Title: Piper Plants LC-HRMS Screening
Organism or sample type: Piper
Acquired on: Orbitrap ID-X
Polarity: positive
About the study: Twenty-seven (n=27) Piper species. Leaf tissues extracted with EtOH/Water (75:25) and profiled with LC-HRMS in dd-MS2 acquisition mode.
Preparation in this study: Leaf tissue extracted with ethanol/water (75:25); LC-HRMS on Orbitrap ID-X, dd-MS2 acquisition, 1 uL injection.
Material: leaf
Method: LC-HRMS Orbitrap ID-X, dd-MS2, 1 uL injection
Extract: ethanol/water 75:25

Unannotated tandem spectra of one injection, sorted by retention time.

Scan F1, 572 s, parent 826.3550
[MZ: 98.0600 h: 92; MZ: 165.0549 h: 25; MZ: 205.0497 h: 79; MZ: 234.1125 h: 9; MZ: 276.1237 h: 100; MZ: 323.0911 h: 6; MZ: 446.1605 h: 5; MZ: 450.1554 h: 6; MZ: 452.1700 h: 5; MZ: 458.1606 h: 5; MZ: 511.1391 h: 6; MZ: 527.1332 h: 21; MZ: 582.2106 h: 4; MZ: 626.2012 h: 11]

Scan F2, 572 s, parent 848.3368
[MZ: 159.1175 h: 4; MZ: 298.1059 h: 100; MZ: 472.1360 h: 6; MZ: 543.2117 h: 37; MZ: 573.2241 h: 9; MZ: 588.8476 h: 7; MZ: 848.3420 h: 14]

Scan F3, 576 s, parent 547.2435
[MZ: 72.0808 h: 4; MZ: 98.0601 h: 21; MZ: 135.0443 h: 8; MZ: 165.0549 h: 7; MZ: 175.0394 h: 10; MZ: 190.0263 h: 2; MZ: 201.0547 h: 56; MZ: 205.0498 h: 84; MZ: 231.0657 h: 24; MZ: 246.1128 h: 10; MZ: 272.1287 h: 71; MZ: 276.1236 h: 100; MZ: 302.1393 h: 8]

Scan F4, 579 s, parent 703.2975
[MZ: 235.2534 h: 6; MZ: 358.0807 h: 14; MZ: 363.2347 h: 6; MZ: 497.1892 h: 38; MZ: 556.2068 h: 26; MZ: 557.2119 h: 23; MZ: 629.2356 h: 14; MZ: 630.2413 h: 23; MZ: 633.2598 h: 11; MZ: 644.2576 h: 7; MZ: 657.2670 h: 100; MZ: 658.2745 h: 81; MZ: 659.2781 h: 10; MZ: 685.2990 h: 54]

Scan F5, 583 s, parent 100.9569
[MZ: 58.0286 h: 7; MZ: 59.0323 h: 5; MZ: 59.0603 h: 100; MZ: 60.0443 h: 39]

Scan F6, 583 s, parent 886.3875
[MZ: 259.1417 h: 14; MZ: 283.0828 h: 3; MZ: 297.0977 h: 3; MZ: 298.1055 h: 96; MZ: 312.0779 h: 2; MZ: 312.1210 h: 100; MZ: 587.1256 h: 2; MZ: 587.2360 h: 92]

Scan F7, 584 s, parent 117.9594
[MZ: 58.0654 h: 100; MZ: 59.0732 h: 63; MZ: 59.9305 h: 2; MZ: 76.9333 h: 5; MZ: 95.0497 h: 2]

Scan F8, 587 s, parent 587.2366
[MZ: 259.1418 h: 14; MZ: 260.1449 h: 11; MZ: 264.0719 h: 2; MZ: 281.0513 h: 2; MZ: 283.0826 h: 7; MZ: 284.0851 h: 4; MZ: 297.0979 h: 7; MZ: 298.1044 h: 46; MZ: 299.1085 h: 45; MZ: 312.1206 h: 81; MZ: 312.1632 h: 3; MZ: 313.1241 h: 100; MZ: 313.1662 h: 3; MZ: 352.2915 h: 2]

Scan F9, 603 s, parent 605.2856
[MZ: 98.0601 h: 17; MZ: 135.0444 h: 12; MZ: 165.1148 h: 4; MZ: 195.0658 h: 3; MZ: 220.0372 h: 6; MZ: 225.0919 h: 3; MZ: 229.0863 h: 3; MZ: 235.0606 h: 100; MZ: 276.1248 h: 3; MZ: 300.1598 h: 44; MZ: 306.1340 h: 57; MZ: 332.1497 h: 2]

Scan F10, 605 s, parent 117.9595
[MZ: 58.0650 h: 100; MZ: 59.0728 h: 64; MZ: 76.9327 h: 3]

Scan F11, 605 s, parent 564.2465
[MZ: 98.0600 h: 2; MZ: 112.0757 h: 3; MZ: 175.0391 h: 3; MZ: 205.0497 h: 22; MZ: 244.0968 h: 95; MZ: 258.1124 h: 100; MZ: 276.1233 h: 10; MZ: 290.1393 h: 7; MZ: 352.0935 h: 3]

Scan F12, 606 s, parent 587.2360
[MZ: 259.1416 h: 9; MZ: 283.0821 h: 12; MZ: 297.0975 h: 15; MZ: 298.1053 h: 100; MZ: 312.0784 h: 2; MZ: 312.1211 h: 91; MZ: 587.2389 h: 14]
